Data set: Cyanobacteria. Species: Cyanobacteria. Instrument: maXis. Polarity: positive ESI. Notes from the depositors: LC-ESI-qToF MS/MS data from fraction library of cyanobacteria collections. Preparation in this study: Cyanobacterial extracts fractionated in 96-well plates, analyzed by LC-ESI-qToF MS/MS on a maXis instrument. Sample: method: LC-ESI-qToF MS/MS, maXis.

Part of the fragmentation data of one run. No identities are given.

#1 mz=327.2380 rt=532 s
15 to 50%:
101.9591,109.1005,150.1327,158.1290,178.1908,192.1858,247.2404,255.1310,322.2061,323.2249
over 50%:
137.1477,153.1295,266.2601,325.3365

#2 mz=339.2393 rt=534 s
15 to 50%:
137.1292,207.0968,215.0783,215.1425,224.1037,237.1517,276.7256,279.1274,295.1989,315.2046,331.2157,337.2990
over 50%:
301.2119,313.2091

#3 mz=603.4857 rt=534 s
4 to 15%:
146.1247,284.2898,299.1352,327.2877,341.2190,399.2808,601.2704,601.3832
15 to 50%:
322.2134,327.2255,340.2283,357.2289
over 50%:
321.2100,339.2177

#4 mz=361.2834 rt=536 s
over 50%:
113.1024,149.0254,158.9689,207.0304,226.9519,265.2508,269.1904,275.1554,289.1394,313.2573,317.2392,334.3343,341.3052,359.2565

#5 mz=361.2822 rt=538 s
15 to 50%:
272.1724,324.0765
over 50%:
119.0836,239.2487,263.1612,313.0912,317.1783,321.2155,339.2227,341.3094,348.6967,359.2273,359.2560,359.3824

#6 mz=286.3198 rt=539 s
15 to 50%:
67.9726,77.9283,100.0809,107.0874,126.1383,128.9542,142.1847,178.1733,178.2305,195.1736,220.9364,243.8973
over 50%:
248.2494,284.2934

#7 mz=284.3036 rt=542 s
over 50%:
116.1242,138.1376,146.9749,158.0864,164.1558,168.1417,176.7910,177.1637,185.1506,232.1767,247.2413,251.1324,265.2503,280.0854

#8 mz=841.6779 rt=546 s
4 to 15%:
329.1114,340.1956,341.2118,350.3190,444.3192,445.3173,599.3778,704.8928,713.4031,838.5782
15 to 50%:
301.1761,313.1731,425.3012
over 50%:
443.3090

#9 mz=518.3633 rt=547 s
15 to 50%:
148.0349,208.0564,221.0632,253.0561,283.1838,288.1919,315.2141,422.3388,422.6707,477.2231,500.3263,504.7788
over 50%:
276.0839,421.3268

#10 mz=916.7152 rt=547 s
4 to 15%:
167.0208,221.0641,277.0854,291.1912,301.1475,333.2717,391.1738,421.3291,500.3411,502.3407,886.5475
15 to 50%:
276.0831,519.3451
over 50%:
518.3446

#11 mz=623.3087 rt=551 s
4 to 15%:
477.2256,517.2550,565.2844
15 to 50%:
476.2136,503.2448,504.2415,508.2813,535.2671,536.2666,546.2615,564.2681,573.2443,605.2754
over 50%:
545.2523

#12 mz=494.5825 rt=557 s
15 to 50%:
107.9619,288.9190,355.2137,369.2028,383.2205,407.8814,453.2823,480.7061,485.0482,487.8483
over 50%:
226.9554,270.3101,425.2957,426.3153

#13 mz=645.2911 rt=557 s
over 50%:
143.0730,328.0676,418.3241,430.9163,432.4043,446.1843,461.2292,500.4887,538.2298,569.2569,585.2437,587.2731,613.2355,627.2480

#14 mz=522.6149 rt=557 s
over 50%:
139.0342,173.1212,214.1560,216.9197,217.1131,251.1565,325.7973,336.1179,339.2370,410.3205,449.3255,480.2722,519.2220,520.3434

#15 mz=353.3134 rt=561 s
over 50%:
114.0753,126.9729,156.1377,161.1352,189.1679,239.9873,242.8411,250.0697,250.1484,290.7407,291.0291,322.0404,331.1927,351.2755

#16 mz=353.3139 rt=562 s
15 to 50%:
110.0626,197.2276
over 50%:
97.0974,131.8718,145.1013,195.0867,211.0605,257.1590,288.9199,302.1394,306.2033,332.3005,335.2370,351.2698

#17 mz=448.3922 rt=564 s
up to 4%:
189.0448,211.1064,274.2153,292.2240,387.3257
4 to 15%:
226.9493,235.1859,248.1938,317.2297,319.2412,430.3642,431.3730,446.2610
over 50%:
318.2404

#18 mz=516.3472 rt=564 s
15 to 50%:
133.0649,175.1432,185.1309,188.0244,226.9509,261.0536,311.2095,318.2436,345.9774,389.2313,430.3672,435.2605
over 50%:
219.0473,274.0687

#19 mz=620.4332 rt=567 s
15 to 50%:
161.0997,253.1660,309.1956,311.3005,345.1855,452.2278,545.1797,573.2515,579.7352,605.2840,617.4500
over 50%:
299.1989,545.2581,617.4207

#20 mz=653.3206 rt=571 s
over 50%:
242.9246,421.2395,422.2463,492.2155,503.2521,504.2562,505.2517,522.2897,549.2828,550.2877,566.2922,620.9105,635.2903,651.4332

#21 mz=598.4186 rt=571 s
15 to 50%:
74.0170,226.9536,313.1674,441.1291,455.3304,529.2311,553.3549,587.4190,587.9135
over 50%:
331.7213,342.6943,595.9136,596.4175,596.9134

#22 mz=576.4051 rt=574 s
over 50%:
111.1172,226.9495,248.1448,254.1395,371.1521,417.6779,419.1758,442.8831,557.3333,561.2684,565.9022,572.6575,574.3577,574.4059

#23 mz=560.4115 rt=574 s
over 50%:
136.0380,157.0319,197.0907,241.1195,288.9250,326.1966,352.9302,398.2263,407.1188,439.1430,492.3424,493.1198,539.3931,558.5596

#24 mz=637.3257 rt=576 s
15 to 50%:
226.9518,430.9145,473.2316,485.2303,515.2410,531.2368,545.2557,546.2565,573.2498,587.2646,620.2911
over 50%:
559.2670,560.2735,619.2885

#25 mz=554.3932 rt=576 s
over 50%:
113.1334,210.9759,226.9564,258.0299,265.1651,283.0488,284.8225,299.1950,303.2253,420.8831,520.4460,543.3685,543.8696,551.6272

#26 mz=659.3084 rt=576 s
15 to 50%:
174.1409,184.8896,323.2336,513.2278,537.2997,538.2276,585.2526,591.3436,601.2688,609.2443,627.2626
over 50%:
599.2632,600.2643,641.2703

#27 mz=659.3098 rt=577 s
15 to 50%:
483.2042,585.2487,610.2501,620.2930,629.2651
over 50%:
537.2279,583.2679,599.2583,600.2599,600.2797,601.2787,613.2418,627.2556,641.2695

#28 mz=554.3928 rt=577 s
15 to 50%:
109.1061,167.0022,176.1160,232.1278,239.1246,253.1342,418.2299,518.8177,552.3403,552.7977
over 50%:
214.1557,288.1909,320.1750,543.7538

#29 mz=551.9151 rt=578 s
over 50%:
206.0739,239.1646,247.0482,289.8655,359.2827,376.2981,392.2003,408.3351,442.7646,447.2814,482.8018,543.4197,543.8745,549.4062

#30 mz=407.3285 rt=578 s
15 to 50%:
149.0952,193.0866,207.1344,226.9448,264.1967,265.1832,266.1841,278.1804,304.1956,305.2118,389.3034,404.3069,405.3010
over 50%:
277.1790
